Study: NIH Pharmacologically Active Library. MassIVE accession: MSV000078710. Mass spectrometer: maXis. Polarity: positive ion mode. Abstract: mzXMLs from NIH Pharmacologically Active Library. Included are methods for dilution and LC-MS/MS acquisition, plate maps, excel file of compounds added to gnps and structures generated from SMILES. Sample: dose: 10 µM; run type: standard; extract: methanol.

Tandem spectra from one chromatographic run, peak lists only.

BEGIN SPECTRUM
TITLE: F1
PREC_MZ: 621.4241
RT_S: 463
	107.9689[25.7]
	122.0947[22.3]
	167.0678[17.8]
	187.9295[28.7]
	216.9185[20.3]
	219.0930[25.2]
	281.1316[17.8]
	311.2910[17.8]
	363.9197[28.2]
	368.3564[17.3]
	369.1207[21.8]
	379.0714[17.8]
	479.2426[17.8]
	511.2660[19.3]
	525.3301[27.2]
	557.4418[20.3]
	611.0281[27.7]
	618.4944[43.1]
	619.3843[20.3]
	619.4648[29.2]
	619.7125[24.8]
	621.4193[100.0]
END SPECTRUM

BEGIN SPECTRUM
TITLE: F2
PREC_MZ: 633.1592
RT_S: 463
	147.0635[46.7]
	149.0348[45.8]
	207.0299[73.3]
	209.0186[40.0]
	212.1175[39.2]
	224.0744[51.7]
	227.0399[96.7]
	252.8834[40.8]
	254.0970[40.0]
	268.9950[40.8]
	281.0479[50.0]
	286.0079[39.2]
	294.0066[45.8]
	349.7355[38.3]
	356.0720[38.3]
	357.0673[72.5]
	389.2369[45.0]
	402.0950[40.8]
	593.4752[37.5]
	619.3905[39.2]
	631.3904[100.0]
	631.4339[96.7]
END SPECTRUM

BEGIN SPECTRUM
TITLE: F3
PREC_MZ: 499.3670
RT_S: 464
	105.0759[35.9]
	107.9701[28.8]
	121.1049[26.8]
	150.9971[34.0]
	158.9898[29.4]
	163.8956[27.4]
	179.1215[35.3]
	218.1396[30.1]
	235.0488[31.4]
	241.1942[32.0]
	264.7780[26.1]
	288.0716[26.8]
	298.2397[28.8]
	350.1227[25.5]
	369.2154[27.4]
	370.2190[26.1]
	427.7709[27.4]
	441.1991[26.8]
	497.3047[27.4]
	497.3515[27.4]
	497.4117[28.8]
	499.3607[100.0]
END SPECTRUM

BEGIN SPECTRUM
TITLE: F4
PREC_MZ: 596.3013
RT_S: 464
	99.0822[5.6]
	108.0777[6.6]
	131.0817[6.5]
	137.9951[5.3]
	204.1442[5.3]
	253.0702[5.8]
	271.1406[4.8]
	283.2628[5.5]
	284.8445[4.7]
	332.1015[5.5]
	338.0983[5.0]
	377.1016[4.7]
	388.7698[5.8]
	477.9059[5.2]
	497.2745[15.0]
	498.2820[8.7]
	501.9706[5.5]
	552.4158[6.0]
	553.4500[4.8]
	553.5390[4.8]
	594.4203[5.8]
	596.2925[100.0]
END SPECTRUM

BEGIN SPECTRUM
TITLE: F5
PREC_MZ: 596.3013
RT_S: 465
	140.1143[19.2]
	191.0912[18.4]
	208.9667[18.8]
	211.0346[20.0]
	213.1203[20.8]
	235.0486[19.2]
	244.9486[18.4]
	283.1450[19.6]
	284.1797[18.4]
	296.8217[22.0]
	309.1161[35.2]
	321.1418[18.4]
	328.1777[21.6]
	341.3741[21.2]
	360.2497[21.2]
	401.7516[18.8]
	477.5142[19.6]
	496.0528[20.0]
	497.2738[100.0]
	498.2831[40.0]
	517.8118[20.8]
	532.6722[22.8]
END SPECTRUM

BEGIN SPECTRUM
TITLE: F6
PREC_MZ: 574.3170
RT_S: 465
	116.0198[100.0]
	130.1695[33.5]
	147.1206[50.6]
	148.1225[33.5]
	179.9935[35.4]
	235.0558[42.7]
	242.9771[50.6]
	251.0635[30.5]
	259.1699[39.6]
	289.0890[29.9]
	291.1298[30.5]
	313.1107[33.5]
	347.1748[30.5]
	361.1385[59.8]
	368.1347[31.7]
	375.0847[29.9]
	417.1994[35.4]
	445.1785[41.5]
	446.1951[58.5]
	530.3184[31.7]
	537.3094[62.2]
	537.5751[31.7]
END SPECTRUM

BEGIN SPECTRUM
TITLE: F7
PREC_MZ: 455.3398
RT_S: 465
	129.9879[13.1]
	139.1266[12.0]
	143.0532[15.3]
	145.1078[14.8]
	156.1393[13.6]
	163.1117[12.5]
	170.9956[13.9]
	190.0252[13.4]
	203.0961[14.2]
	237.1128[11.7]
	248.8797[11.1]
	279.1360[11.1]
	302.1638[10.9]
	323.0921[19.8]
	333.7755[11.4]
	338.2263[12.8]
	346.1750[14.5]
	349.1437[13.6]
	353.2652[12.0]
	401.2218[12.0]
	453.2449[10.9]
	455.3340[100.0]
END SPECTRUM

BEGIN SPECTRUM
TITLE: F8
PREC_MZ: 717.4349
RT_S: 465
	117.0910[32.6]
	147.1093[37.0]
	184.8887[31.9]
	193.1598[40.6]
	226.9494[63.0]
	248.1988[30.4]
	265.9612[30.4]
	278.2057[43.5]
	370.7513[33.3]
	377.1942[29.0]
	397.2525[31.2]
	403.3729[29.7]
	415.1862[35.5]
	437.0161[30.4]
	441.2326[47.8]
	468.8081[29.7]
	473.9805[48.6]
	495.8267[31.9]
	497.2705[100.0]
	498.2851[98.5]
	537.3448[29.7]
	661.3776[30.4]
END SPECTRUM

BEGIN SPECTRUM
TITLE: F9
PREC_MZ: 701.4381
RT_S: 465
	129.9833[27.3]
	175.1271[28.6]
	186.8968[31.8]
	204.9696[32.5]
	225.0441[27.9]
	275.1309[28.6]
	284.9922[29.9]
	292.8711[28.6]
	321.3095[26.6]
	383.1353[27.9]
	395.1172[35.1]
	515.7396[30.5]
	527.2703[27.3]
	572.0609[33.1]
	589.3083[44.8]
	590.2874[36.4]
	607.4122[27.9]
	645.3519[43.5]
	645.3663[37.0]
	661.5685[34.4]
	699.8873[37.0]
	701.4319[100.0]
END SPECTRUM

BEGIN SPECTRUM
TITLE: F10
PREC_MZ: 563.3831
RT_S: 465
	107.9701[31.0]
	123.1039[31.8]
	191.1269[36.4]
	201.1381[45.7]
	202.1103[30.2]
	249.9830[29.5]
	309.3257[32.6]
	321.8662[31.8]
	332.1956[29.5]
	337.8493[29.5]
	403.2010[30.2]
	433.3707[29.5]
	453.2279[32.6]
	461.2928[38.0]
	463.3769[30.2]
	483.3292[31.8]
	501.3150[30.2]
	505.2934[32.6]
	520.3784[31.8]
	560.3822[30.2]
	560.4276[31.8]
	561.3944[100.0]
END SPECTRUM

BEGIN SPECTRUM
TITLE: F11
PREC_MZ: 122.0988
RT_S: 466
	92.0518[17.6]
	93.0551[22.5]
	106.0673[65.8]
	106.1230[14.9]
	107.0729[100.0]
	108.0777[17.6]
	120.0820[18.0]
	122.1005[36.9]
END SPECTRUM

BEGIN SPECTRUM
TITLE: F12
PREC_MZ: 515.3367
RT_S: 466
	51.9930[33.9]
	106.0718[34.7]
	120.9844[43.6]
	124.0575[42.7]
	149.1004[34.7]
	159.1003[40.3]
	179.0244[58.9]
	185.0972[41.1]
	190.1542[44.4]
	197.0427[75.8]
	216.1745[33.9]
	246.7962[42.7]
	271.1144[33.9]
	278.1660[37.9]
	291.0802[55.7]
	292.0774[59.7]
	297.1031[35.5]
	347.1349[100.0]
	348.0328[36.3]
	349.1476[55.7]
	403.2017[87.1]
	404.2094[76.6]
END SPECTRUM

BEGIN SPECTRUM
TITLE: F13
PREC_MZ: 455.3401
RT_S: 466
	97.0678[75.7]
	121.1026[55.4]
	129.9879[72.9]
	133.0028[74.3]
	149.1125[55.4]
	186.8615[56.7]
	189.0033[52.7]
	190.0086[56.7]
	204.0397[67.6]
	206.0511[70.3]
	209.0560[54.1]
	222.0325[58.1]
	223.9450[64.8]
	224.0629[56.7]
	271.2193[56.7]
	282.8695[55.4]
	359.0093[75.7]
	368.1195[63.5]
	376.0304[54.1]
	390.2427[52.7]
	391.0334[54.1]
	455.3385[100.0]
END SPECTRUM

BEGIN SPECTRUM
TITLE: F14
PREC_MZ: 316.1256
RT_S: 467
	46.9890[33.1]
	73.0272[31.3]
	107.0474[60.1]
	108.0529[30.7]
	123.0835[49.7]
	126.0152[30.7]
	128.0101[31.3]
	132.0840[32.5]
	135.0790[47.9]
	141.0225[33.1]
	163.0077[30.7]
	167.0665[33.1]
	168.0766[52.1]
	171.1025[33.1]
	179.0471[32.5]
	197.0812[49.7]
	198.0892[47.9]
	211.1332[31.3]
	223.0983[41.1]
	260.0573[100.0]
	262.0529[64.4]
	300.2428[33.1]
END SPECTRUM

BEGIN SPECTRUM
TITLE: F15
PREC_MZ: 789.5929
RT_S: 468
	108.0881[24.8]
	147.8757[20.6]
	175.9500[21.0]
	203.1406[23.8]
	209.0936[22.0]
	214.9649[20.6]
	219.1713[30.4]
	220.1741[20.6]
	226.2534[32.3]
	293.1985[26.6]
	305.1898[41.1]
	306.1924[35.5]
	354.1790[25.2]
	390.9314[25.7]
	400.2655[27.6]
	511.3548[100.0]
	512.3570[35.1]
	513.3565[33.6]
	517.1016[21.0]
	568.4205[31.3]
	569.4226[26.6]
	725.3899[22.9]
END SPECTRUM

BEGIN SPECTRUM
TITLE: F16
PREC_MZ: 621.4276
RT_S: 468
	161.1277[14.7]
	264.1211[14.0]
	268.0168[12.9]
	311.2964[18.3]
	340.3589[15.4]
	379.2112[17.6]
	396.3213[13.3]
	399.1275[15.1]
	444.7813[15.4]
	457.3734[14.7]
	481.1357[15.8]
	508.3902[14.3]
	511.2528[13.3]
	513.2618[16.1]
	534.9721[15.4]
	586.7303[15.1]
	617.4359[15.1]
	617.4804[14.3]
	619.3597[13.3]
	619.4067[16.1]
	619.8616[14.7]
	621.4238[100.0]
END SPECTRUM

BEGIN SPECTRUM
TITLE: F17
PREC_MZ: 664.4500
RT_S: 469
	62.9038[45.4]
	86.8792[51.5]
	106.0041[45.4]
	135.0095[57.6]
	148.1226[52.5]
	166.0993[57.6]
	177.0869[45.4]
	311.3018[52.5]
	384.3831[55.5]
	401.8196[65.6]
	420.9241[54.5]
	440.1966[45.4]
	489.0827[47.5]
	495.2644[94.9]
	495.3137[63.6]
	505.3517[46.4]
	551.3099[100.0]
	551.3464[75.7]
	630.3705[47.5]
	662.4550[73.7]
	662.5084[56.5]
	662.7928[54.5]
END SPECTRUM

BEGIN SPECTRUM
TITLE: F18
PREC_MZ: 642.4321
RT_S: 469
	133.0808[39.4]
	135.1159[58.6]
	142.9343[40.4]
	147.0611[62.6]
	166.0993[62.6]
	171.1128[43.5]
	191.1820[48.5]
	206.8088[39.4]
	226.8853[39.4]
	283.2612[44.5]
	294.3172[41.4]
	304.9693[40.4]
	375.1985[43.5]
	377.2198[47.5]
	393.1980[58.6]
	462.1440[41.4]
	471.3153[44.5]
	538.3281[39.4]
	555.3807[47.5]
	624.9753[44.5]
	639.4056[42.4]
	640.4406[100.0]
END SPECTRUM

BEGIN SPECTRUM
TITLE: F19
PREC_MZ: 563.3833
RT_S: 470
	97.1090[25.3]
	139.0703[25.8]
	158.9597[24.7]
	184.8874[22.1]
	220.9440[28.4]
	226.9517[32.1]
	230.8719[22.1]
	248.2428[25.3]
	282.8828[30.5]
	313.1918[23.7]
	322.2021[25.3]
	322.9456[22.1]
	327.2086[24.7]
	376.1629[23.2]
	377.2445[25.3]
	379.7032[22.1]
	451.0824[33.7]
	502.4076[23.2]
	560.3998[24.2]
	560.5113[27.9]
	561.3920[23.7]
	563.3765[100.0]
END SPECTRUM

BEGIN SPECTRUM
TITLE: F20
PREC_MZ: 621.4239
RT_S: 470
	117.0911[78.3]
	125.0593[45.0]
	129.9834[35.9]
	135.1228[42.5]
	159.0676[45.0]
	177.1107[36.7]
	183.1178[42.5]
	206.1510[48.4]
	265.1667[37.5]
	340.3784[38.4]
	419.2883[37.5]
	444.7180[43.3]
	464.3759[36.7]
	467.3872[50.8]
	509.6515[37.5]
	511.2989[38.4]
	513.3581[35.0]
	555.3384[36.7]
	591.3864[40.8]
	619.4049[55.9]
	619.4763[100.0]
	619.5192[64.2]
END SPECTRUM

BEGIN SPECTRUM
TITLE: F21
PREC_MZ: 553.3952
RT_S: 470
	117.9607[29.1]
	147.1215[20.7]
	150.0741[22.1]
	194.1575[22.5]
	197.0607[21.1]
	237.0671[23.0]
	243.1269[21.1]
	257.1487[20.7]
	287.2143[19.7]
	305.0008[23.9]
	312.1749[22.5]
	313.1844[100.0]
	315.1605[20.2]
	319.1337[25.8]
	329.2064[21.6]
	502.3098[19.7]
	503.7963[24.9]
	512.3063[23.9]
	515.3289[21.6]
	541.3898[23.5]
	550.6317[54.9]
	551.3749[41.3]
END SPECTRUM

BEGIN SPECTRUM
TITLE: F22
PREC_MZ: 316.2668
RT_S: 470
	51.9413[14.0]
	134.0999[15.8]
	144.9713[13.1]
	171.0947[16.1]
	183.1044[12.2]
	186.1196[16.7]
	196.0785[14.6]
	213.0665[15.8]
	215.1575[16.1]
	230.1438[22.7]
	230.1716[14.0]
	265.1474[12.5]
	274.1082[12.5]
	280.1314[13.1]
	284.1934[16.7]
	285.2123[21.8]
	286.2166[14.6]
	298.1425[14.9]
	300.2332[98.2]
	301.2378[45.1]
	314.2566[12.5]
	316.2631[100.0]
END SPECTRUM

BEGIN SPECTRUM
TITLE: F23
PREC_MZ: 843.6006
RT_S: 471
	96.8719[10.5]
	164.0639[10.7]
	218.1078[10.1]
	233.0910[10.7]
	235.0977[10.7]
	243.1376[9.9]
	480.3022[9.9]
	526.7317[10.3]
	536.2847[10.9]
	701.4423[17.6]
	714.4012[10.5]
	715.4332[19.6]
	727.4964[17.2]
	728.5182[14.3]
	755.4990[100.0]
	756.5038[50.1]
	757.5123[22.0]
	771.4938[13.5]
	772.4761[11.7]
	787.5439[11.1]
	813.5537[19.0]
	843.5957[30.5]
END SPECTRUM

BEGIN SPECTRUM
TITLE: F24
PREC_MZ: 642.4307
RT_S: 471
	107.9640[56.9]
	110.1129[79.1]
	123.1195[63.9]
	130.1605[58.3]
	144.0740[61.1]
	221.1453[62.5]
	233.1700[76.4]
	284.2672[65.3]
	305.1502[55.5]
	309.1161[69.4]
	310.1667[70.8]
	331.1303[65.3]
	342.9095[55.5]
	391.3092[61.1]
	422.2484[56.9]
	475.2818[58.3]
	481.4325[55.5]
	514.4573[56.9]
	559.4174[65.3]
	639.3967[100.0]
	639.4293[61.1]
	640.4101[63.9]
END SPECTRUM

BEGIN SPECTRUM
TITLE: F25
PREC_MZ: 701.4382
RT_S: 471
	95.0897[42.1]
	192.1741[37.3]
	224.0643[36.5]
	251.1552[40.5]
	256.0042[37.3]
	282.1303[37.3]
	294.1774[44.4]
	312.2839[35.7]
	339.0983[42.8]
	496.2528[48.4]
	500.8656[34.9]
	574.9116[42.8]
	590.3137[65.1]
	644.3745[35.7]
	645.3553[92.0]
	671.3726[50.8]
	671.9503[40.5]
	687.4073[36.5]
	698.9564[70.7]
	699.5378[37.3]
	699.6563[38.9]
	701.4302[100.0]
END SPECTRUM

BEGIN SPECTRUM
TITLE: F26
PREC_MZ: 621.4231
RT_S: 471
	117.0912[15.0]
	133.0855[15.0]
	137.0989[19.9]
	146.1070[14.7]
	159.0753[15.4]
	215.1049[16.3]
	235.1557[17.3]
	335.9026[19.3]
	384.1570[16.7]
	403.7691[20.3]
	406.8625[15.0]
	560.1331[16.0]
	581.4488[16.7]
	588.8582[16.0]
	617.4681[15.0]
	618.4385[15.7]
	618.9797[18.0]
	619.3708[26.1]
	619.4050[16.0]
	619.4835[15.0]
	619.4990[19.6]
	621.4153[100.0]
END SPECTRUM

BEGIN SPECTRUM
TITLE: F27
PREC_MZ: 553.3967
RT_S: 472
	137.1360[32.3]
	148.1177[30.4]
	163.1487[32.9]
	172.9557[29.2]
	174.1408[30.4]
	225.0453[31.1]
	229.1603[29.2]
	249.1749[32.9]
	276.9788[28.6]
	278.1925[31.7]
	299.3267[29.2]
	305.0129[31.7]
	313.1783[83.3]
	314.1802[58.4]
	369.0899[30.4]
	428.2154[28.6]
	479.4166[35.4]
	537.4232[31.7]
	550.3952[28.6]
	551.3611[56.5]
	551.6371[32.3]
	553.3920[100.0]
END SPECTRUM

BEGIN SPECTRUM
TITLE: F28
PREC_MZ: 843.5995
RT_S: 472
	117.0915[8.9]
	143.0818[9.1]
	217.0884[8.0]
	243.1305[13.0]
	244.1412[12.0]
	511.2791[10.0]
	593.4547[8.4]
	677.3673[10.9]
	727.5038[12.3]
	728.5225[16.9]
	755.4968[100.0]
	756.4951[49.9]
	757.5074[32.7]
	758.5317[13.6]
	773.4802[9.4]
	783.5726[10.4]
	785.6007[8.7]
	787.5152[12.3]
	813.5554[12.1]
	814.5687[9.7]
	841.5397[8.3]
	843.5897[19.5]
END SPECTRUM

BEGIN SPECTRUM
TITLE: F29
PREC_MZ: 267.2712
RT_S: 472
	128.0618[36.7]
	130.9541[40.0]
	136.0381[52.2]
	166.1531[17.8]
	170.0833[67.8]
	171.1023[45.6]
	174.0042[50.0]
	180.0896[45.6]
	183.1016[44.4]
	184.1129[32.2]
	196.1006[100.0]
	199.1194[47.8]
	208.0901[51.1]
	222.0013[33.3]
	223.1385[91.1]
	224.0952[56.7]
	237.1496[54.4]
	242.1749[50.0]
	248.1079[40.0]
END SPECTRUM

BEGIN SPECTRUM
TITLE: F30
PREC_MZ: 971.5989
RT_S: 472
	197.0996[23.6]
	274.1903[22.6]
	329.2375[25.5]
	331.2640[26.0]
	363.1491[24.5]
	384.3322[24.1]
	438.4027[22.6]
	553.3748[26.4]
	601.3499[23.1]
	619.3159[24.5]
	857.4380[41.0]
	858.4330[38.7]
	859.4651[57.1]
	860.4399[34.9]
	869.4962[28.3]
	869.5358[25.5]
	896.5020[61.8]
	897.5196[100.0]
	898.5141[47.6]
	899.5146[30.2]
	915.5070[27.4]
	939.6343[28.8]
END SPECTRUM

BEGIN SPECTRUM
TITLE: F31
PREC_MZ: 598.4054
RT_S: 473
	135.1203[55.4]
	144.0785[58.7]
	171.0682[72.9]
	177.1634[50.0]
	195.0983[56.5]
	225.1167[46.7]
	283.2646[45.7]
	315.3258[56.5]
	330.3188[55.4]
	333.1935[59.8]
	383.0257[58.7]
	391.2335[45.7]
	413.2454[48.9]
	435.2242[53.3]
	453.2782[58.7]
	486.2076[45.7]
	486.3788[47.8]
	503.6880[48.9]
	525.2972[45.7]
	595.3853[100.0]
	595.8661[47.8]
	596.0410[60.9]
END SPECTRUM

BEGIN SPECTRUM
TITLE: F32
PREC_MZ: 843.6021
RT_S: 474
	117.0930[27.3]
	131.0701[24.0]
	213.1299[24.6]
	243.1365[35.0]
	253.8777[24.6]
	299.9085[24.0]
	301.1334[24.0]
	385.2336[31.2]
	497.3740[31.2]
	497.5205[27.9]
	591.3855[26.8]
	733.2570[25.1]
	740.6699[28.4]
	755.4992[83.1]
	756.5074[100.0]
	757.5025[35.0]
	781.5283[24.6]
	814.5583[24.6]
	840.0203[30.6]
	840.5764[27.9]
	841.5670[32.3]
	843.5940[37.7]
END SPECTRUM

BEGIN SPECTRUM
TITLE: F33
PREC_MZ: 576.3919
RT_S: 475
	130.1671[79.3]
	133.0853[72.5]
	135.1143[93.1]
	144.0738[100.0]
	162.9134[84.5]
	177.1053[67.3]
	188.1149[79.3]
	199.0996[82.8]
	260.8189[70.7]
	284.1594[65.5]
	347.7838[87.9]
	353.7627[67.3]
	377.1964[81.1]
	501.3861[74.1]
	515.3552[86.3]
	516.3452[67.3]
	558.4472[82.8]
	559.3176[72.5]
	566.5804[81.1]
	573.4141[65.5]
	573.4972[67.3]
	574.5386[72.5]
END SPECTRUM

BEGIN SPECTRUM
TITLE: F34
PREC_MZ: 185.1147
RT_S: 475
	75.0081[41.9]
	98.9652[49.5]
	115.9673[43.0]
	116.9702[37.6]
	118.9721[55.9]
	124.9435[41.9]
	128.0456[78.5]
	128.0684[32.3]
	132.0838[34.4]
	143.0793[29.0]
	153.1913[51.6]
	153.8596[48.4]
	154.0645[35.5]
	155.0577[100.0]
	157.8774[47.3]
	158.0650[48.4]
	158.1000[47.3]
	168.0802[41.9]
	170.0908[58.1]
	171.1022[49.5]
	172.1086[41.9]
END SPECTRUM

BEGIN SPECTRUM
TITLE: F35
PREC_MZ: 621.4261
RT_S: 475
	129.9855[17.7]
	149.0419[16.5]
	149.1002[15.8]
	163.1574[14.5]
	186.1302[18.7]
	216.9329[15.5]
	223.9329[14.5]
	265.9611[14.5]
	284.8182[17.1]
	311.2874[24.2]
	341.3665[14.2]
	382.1384[14.8]
	387.2913[15.2]
	461.3225[14.2]
	537.4091[14.2]
	576.3384[17.1]
	618.4518[15.2]
	619.0976[17.1]
	619.3771[20.0]
	619.4186[32.6]
	619.6227[14.8]
	621.4197[100.0]
END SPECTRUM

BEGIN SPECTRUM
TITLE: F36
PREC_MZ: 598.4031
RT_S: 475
	117.0921[27.2]
	119.0807[22.6]
	121.1047[25.1]
	133.0967[22.6]
	135.1181[21.5]
	171.0658[20.0]
	185.0808[21.5]
	209.1105[20.5]
	226.9661[21.5]
	245.1884[21.5]
	283.2643[20.0]
	292.8676[20.5]
	309.1051[21.5]
	322.3483[21.5]
	339.3544[22.6]
	363.1565[21.0]
	365.2455[23.6]
	405.3457[24.6]
	409.7614[21.0]
	557.5539[23.1]
	595.3560[30.8]
	598.4022[100.0]
END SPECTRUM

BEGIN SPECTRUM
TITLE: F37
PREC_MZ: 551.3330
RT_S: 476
	109.0999[45.2]
	115.9501[50.0]
	144.0856[42.3]
	147.0463[40.4]
	160.1057[38.4]
	221.1389[42.3]
	231.7887[36.5]
	249.1714[39.4]
	272.1471[57.7]
	298.3504[100.0]
	305.0139[46.1]
	313.1805[37.5]
	355.1787[39.4]
	390.8319[48.1]
	395.2274[42.3]
	454.3635[38.4]
	463.2477[44.2]
	466.2554[38.4]
	481.2567[41.3]
	527.3517[38.4]
	548.8512[46.1]
	549.4724[46.1]
END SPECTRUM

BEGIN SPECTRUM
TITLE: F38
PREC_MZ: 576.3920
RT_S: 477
	97.1029[75.7]
	122.1010[84.3]
	131.0746[67.1]
	177.1104[51.4]
	184.8857[92.9]
	185.1158[74.3]
	186.0838[55.7]
	235.9096[65.7]
	238.8810[68.5]
	243.1325[68.5]
	262.8572[51.4]
	289.1563[54.3]
	328.3322[54.3]
	334.1714[57.1]
	340.3006[62.8]
	355.1300[52.9]
	420.1193[60.0]
	470.2564[55.7]
	525.7944[54.3]
	573.4091[78.6]
	574.3949[100.0]
	574.5141[67.1]
END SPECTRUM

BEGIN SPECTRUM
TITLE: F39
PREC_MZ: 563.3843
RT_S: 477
	135.1133[55.5]
	150.0884[62.5]
	171.1046[59.7]
	176.1476[56.9]
	217.1819[79.2]
	224.8867[59.7]
	269.1263[72.2]
	282.2701[59.7]
	299.2298[65.3]
	306.2038[59.7]
	380.7931[65.3]
	393.2910[56.9]
	395.2986[79.2]
	456.6786[62.5]
	523.4467[59.7]
	531.3585[59.7]
	532.3591[66.6]
	548.7626[80.5]
	560.3840[65.3]
	561.3850[100.0]
	561.4155[98.6]
	561.4942[69.4]
END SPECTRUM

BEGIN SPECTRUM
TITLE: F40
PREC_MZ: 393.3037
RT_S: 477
	105.9404[3.3]
	121.0278[7.6]
	122.0298[5.2]
	149.0234[100.0]
	150.0287[15.3]
	151.0255[3.1]
	151.0391[3.4]
	393.2985[11.3]
END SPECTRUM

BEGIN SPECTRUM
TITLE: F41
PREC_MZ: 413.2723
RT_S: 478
	162.0532[23.5]
	171.0025[20.1]
	181.0655[27.4]
	189.0162[97.8]
	197.1356[20.1]
	198.1261[30.2]
	213.1327[16.2]
	263.1315[23.5]
	301.1365[100.0]
	302.1529[15.1]
	315.1384[17.9]
	324.1371[17.9]
	325.1663[19.6]
	339.2330[17.3]
	343.1630[20.7]
	368.1531[16.8]
	368.2715[26.8]
	383.1229[27.4]
	411.2979[20.7]
	411.3377[22.9]
	411.3741[17.9]
	413.2673[59.8]
END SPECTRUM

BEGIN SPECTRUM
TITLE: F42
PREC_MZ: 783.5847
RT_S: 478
	301.1398[6.6]
	393.2969[100.0]
	394.2998[23.8]
	395.3010[3.9]
	413.2651[43.9]
	414.2676[12.1]
END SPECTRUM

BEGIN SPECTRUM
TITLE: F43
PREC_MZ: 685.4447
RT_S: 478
	106.9466[14.0]
	107.0701[12.2]
	185.1077[11.9]
	186.1245[11.6]
	211.1239[24.4]
	213.1531[16.4]
	221.0796[26.8]
	230.1462[11.6]
	243.1262[11.6]
	249.9543[12.5]
	263.1832[11.9]
	342.0210[12.2]
	448.2243[18.5]
	452.2913[13.1]
	470.2736[11.9]
	537.8007[15.5]
	610.3971[18.8]
	681.9738[16.4]
	682.7588[15.8]
	683.3309[13.4]
	683.4429[30.1]
	685.4359[100.0]
END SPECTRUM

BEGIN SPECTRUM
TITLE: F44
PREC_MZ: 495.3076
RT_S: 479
	106.0593[67.7]
	109.0750[80.0]
	119.0415[81.5]
	119.9640[81.5]
	185.8853[72.3]
	208.8782[66.2]
	243.8561[66.2]
	284.8112[70.8]
	290.0878[78.5]
	299.1356[66.2]
	336.8071[66.2]
	357.1583[78.5]
	399.4128[66.2]
	433.6892[80.0]
	451.2846[75.4]
	452.2195[73.9]
	465.1388[67.7]
	475.1505[73.9]
	478.9019[100.0]
	479.3636[70.8]
	481.1126[70.8]
	493.4421[72.3]
END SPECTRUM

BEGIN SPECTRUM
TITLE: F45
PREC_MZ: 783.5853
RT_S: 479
	123.0969[8.0]
	124.0906[5.1]
	124.1083[5.7]
	175.0873[5.2]
	185.8911[5.2]
	189.0174[5.9]
	269.3243[4.9]
	301.1415[14.3]
	360.3210[5.6]
	393.2952[100.0]
	394.1391[6.4]
	394.3002[18.7]
	395.2981[7.1]
	408.2637[6.0]
	411.3078[5.4]
	413.2641[55.7]
	414.2657[21.3]
	495.2456[6.5]
	495.2825[5.1]
	730.7368[6.2]
	779.5042[5.2]
	780.8718[5.2]
END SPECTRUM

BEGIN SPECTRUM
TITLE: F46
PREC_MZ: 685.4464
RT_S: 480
	138.1282[59.3]
	178.0042[45.4]
	199.0882[48.8]
	260.8958[46.5]
	295.1230[46.5]
	300.0705[48.8]
	301.1437[53.5]
	311.2992[59.3]
	331.1978[47.7]
	351.3035[58.1]
	353.7586[51.1]
	357.0718[62.8]
	377.2400[52.3]
	393.3226[45.4]
	397.2757[48.8]
	458.8162[58.1]
	474.3179[52.3]
	480.3446[48.8]
	555.3281[47.7]
	589.4413[51.1]
	591.3080[69.7]
	683.4416[100.0]
END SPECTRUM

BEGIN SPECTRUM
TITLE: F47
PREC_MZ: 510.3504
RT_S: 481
	138.0932[69.7]
	140.0719[76.8]
	145.1005[67.9]
	158.9897[69.7]
	171.1152[73.2]
	177.1132[87.5]
	184.1074[71.4]
	199.8755[73.2]
	262.8736[69.7]
	267.8079[80.4]
	275.8008[76.8]
	288.1828[67.9]
	291.1704[100.0]
	312.8042[87.5]
	318.7849[100.0]
	339.1088[91.1]
	352.1773[67.9]
	364.2231[89.3]
	369.2809[76.8]
	424.3074[71.4]
	448.3471[78.6]
	507.3307[75.0]
END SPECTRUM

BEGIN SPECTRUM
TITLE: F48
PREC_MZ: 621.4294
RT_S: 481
	95.0508[66.7]
	127.0367[85.7]
	165.1438[82.5]
	184.8927[65.1]
	201.1296[76.2]
	243.2941[69.8]
	302.9322[81.0]
	311.1204[84.1]
	389.2522[61.9]
	474.0843[82.5]
	475.9843[61.9]
	497.2235[73.1]
	512.6749[61.9]
	536.2563[68.2]
	577.1989[63.5]
	579.4640[76.2]
	618.1076[87.3]
	618.4210[68.2]
	618.4788[65.1]
	619.4210[100.0]
	619.4973[71.4]
	619.5484[68.2]
END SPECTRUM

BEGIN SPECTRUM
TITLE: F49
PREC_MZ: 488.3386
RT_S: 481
	76.0286[62.5]
	111.1175[76.4]
	116.0509[70.8]
	119.0872[65.3]
	129.9856[56.9]
	147.1213[58.4]
	150.9382[84.7]
	190.1705[72.2]
	198.1151[56.9]
	203.1783[62.5]
	208.8688[86.1]
	226.9511[59.7]
	252.1367[76.4]
	259.1886[56.9]
	324.2199[68.0]
	347.1790[100.0]
	368.1879[86.1]
	385.2065[56.9]
	390.2030[66.7]
	449.2620[63.9]
	481.2528[98.6]
	486.3645[58.4]
END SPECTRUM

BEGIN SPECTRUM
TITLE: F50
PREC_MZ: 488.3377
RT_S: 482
	106.0677[63.2]
	125.9468[59.7]
	128.9553[59.7]
	177.1109[63.2]
	187.1385[73.7]
	199.0999[63.2]
	229.0973[70.2]
	236.0539[68.4]
	280.8114[63.2]
	287.1503[93.0]
	318.8245[63.2]
	325.2425[89.4]
	336.8043[73.7]
	341.2531[80.7]
	347.1766[100.0]
	348.1964[75.4]
	404.1132[61.4]
	426.3316[70.2]
	451.3153[66.7]
	485.3832[66.7]
	486.3886[64.9]
	488.3332[77.2]
END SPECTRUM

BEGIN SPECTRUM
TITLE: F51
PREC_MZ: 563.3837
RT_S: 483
	90.9742[11.6]
	93.0571[12.3]
	102.0863[13.3]
	102.1304[10.6]
	108.0813[36.1]
	109.0779[40.0]
	158.9650[11.6]
	172.1219[11.3]
	183.0586[14.9]
	184.8835[10.6]
	208.9151[10.1]
	264.0693[10.1]
	332.0436[12.5]
	388.0835[10.4]
	404.1372[14.5]
	454.9036[10.4]
	462.1700[14.2]
	481.2862[38.5]
	560.3074[11.3]
	561.3615[34.0]
	561.4001[19.0]
	563.3770[100.0]
END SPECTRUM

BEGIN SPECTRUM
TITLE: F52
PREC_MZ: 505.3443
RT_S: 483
	100.0852[49.2]
	101.0592[39.2]
	146.9888[35.4]
	163.1526[40.0]
	189.0061[36.2]
	218.9724[41.5]
	223.1179[35.4]
	235.0588[58.5]
	291.1151[76.9]
	292.1229[34.6]
	293.1031[40.8]
	344.0235[36.2]
	347.1711[73.8]
	348.1799[89.2]
	349.1788[33.8]
	389.2528[35.4]
	437.2455[36.9]
	443.2598[36.2]
	443.3008[64.6]
	483.3210[100.0]
	502.3569[39.2]
	503.7918[46.1]
END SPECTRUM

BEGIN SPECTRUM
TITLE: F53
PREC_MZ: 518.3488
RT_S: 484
	147.1185[3.1]
	235.0519[28.1]
	236.0548[3.1]
	291.1138[25.0]
	292.1182[9.2]
	347.1758[29.2]
	348.1801[9.7]
	403.2389[7.2]
	481.2820[100.0]
END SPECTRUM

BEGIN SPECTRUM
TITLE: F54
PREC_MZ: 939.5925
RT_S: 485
	162.9948[5.4]
	185.8914[6.4]
	230.8446[5.6]
	260.8833[4.8]
	265.9644[5.8]
	272.2000[5.1]
	334.8198[4.9]
	360.2837[4.8]
	379.9513[7.9]
	399.0475[4.9]
	434.8137[4.8]
	480.9954[6.2]
	481.2829[100.0]
	482.2909[44.3]
	482.4850[5.2]
	483.2832[13.4]
	484.4367[4.8]
	499.2959[9.7]
	505.2933[6.1]
	550.7373[5.7]
	898.7971[4.9]
	935.4841[5.2]
END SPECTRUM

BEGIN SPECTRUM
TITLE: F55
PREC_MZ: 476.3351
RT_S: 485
	129.0162[9.4]
	145.1053[10.9]
	147.1155[14.4]
	148.1152[10.1]
	157.0283[10.5]
	176.1320[11.8]
	179.1880[9.9]
	207.1237[9.7]
	224.1087[10.7]
	235.0516[100.0]
	236.0508[17.4]
	291.1158[54.3]
	292.1180[18.5]
	312.0726[12.2]
	347.1781[74.3]
	348.1787[48.9]
	358.2315[10.1]
	403.2459[21.9]
	404.2402[20.6]
	420.2382[10.3]
	433.2588[17.8]
	474.3575[10.9]
END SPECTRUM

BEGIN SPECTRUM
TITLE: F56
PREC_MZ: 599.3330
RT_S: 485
	184.8860[2.2]
	189.0059[2.3]
	207.0950[2.3]
	224.1087[2.1]
	238.2327[2.1]
	247.2402[2.2]
	342.7728[2.5]
	403.3688[2.2]
	444.4659[2.2]
	445.7928[2.2]
	490.3377[2.4]
	498.6937[2.4]
	511.5311[2.5]
	513.3152[2.4]
	514.7953[2.2]
	542.3157[2.9]
	545.6906[2.2]
	549.3276[2.1]
	589.6788[2.3]
	590.5250[2.3]
	596.4013[2.1]
	599.3242[100.0]
END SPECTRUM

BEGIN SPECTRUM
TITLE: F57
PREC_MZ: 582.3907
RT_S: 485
	80.0724[18.6]
	112.0425[21.7]
	122.0963[100.0]
	123.0941[63.3]
	124.0880[37.6]
	128.1428[18.6]
	142.0623[25.7]
	147.0803[23.9]
	190.0828[18.1]
	219.1735[51.8]
	231.9587[19.0]
	237.1465[19.5]
	237.2231[18.6]
	267.1374[20.8]
	290.1763[23.9]
	293.2118[22.6]
	321.1846[19.9]
	347.1819[18.6]
	369.1997[23.0]
	379.2766[20.3]
	429.2786[23.4]
	580.3832[27.9]
END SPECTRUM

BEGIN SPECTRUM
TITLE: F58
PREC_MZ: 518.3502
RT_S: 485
	79.9567[12.9]
	90.9798[14.2]
	107.0929[10.8]
	154.0819[12.4]
	155.0667[11.1]
	184.8876[17.0]
	217.1499[10.1]
	235.0529[51.3]
	243.0739[11.1]
	253.1428[12.6]
	291.1141[34.0]
	292.1290[13.4]
	331.2821[13.1]
	345.3089[11.6]
	347.1774[39.7]
	456.4198[10.1]
	481.2806[100.0]
	482.2902[10.6]
	513.4189[15.0]
	515.3506[11.6]
	515.3900[10.8]
	516.2733[10.3]
END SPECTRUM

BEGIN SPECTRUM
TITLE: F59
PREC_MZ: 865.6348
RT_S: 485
	129.9894[100.0]
	175.1323[58.2]
	236.1423[45.0]
	308.3848[42.9]
	321.9840[40.6]
	372.1590[50.6]
	405.3259[40.6]
	409.2823[50.6]
	414.2822[41.8]
	429.0477[51.6]
	440.3676[41.8]
	459.2944[51.6]
	472.9714[59.3]
	473.2658[60.4]
	527.3936[50.6]
	555.8354[41.8]
	680.6033[47.3]
	701.0197[42.9]
	807.5309[42.9]
	830.0543[48.3]
	862.5894[46.2]
	863.5809[41.8]
END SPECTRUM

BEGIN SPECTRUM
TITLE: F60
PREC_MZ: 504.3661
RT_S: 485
	99.0524[58.0]
	107.9783[78.3]
	177.1636[65.2]
	193.0274[58.0]
	265.0637[58.0]
	321.1245[68.1]
	322.1305[69.6]
	323.8008[55.1]
	361.2481[53.6]
	377.1987[59.4]
	381.1976[60.9]
	393.2087[66.7]
	419.2758[56.5]
	424.3280[58.0]
	434.2412[62.3]
	461.2757[65.2]
	464.2984[65.2]
	465.3040[58.0]
	501.3404[69.6]
	502.3940[100.0]
	502.4252[59.4]
	502.5055[55.1]
END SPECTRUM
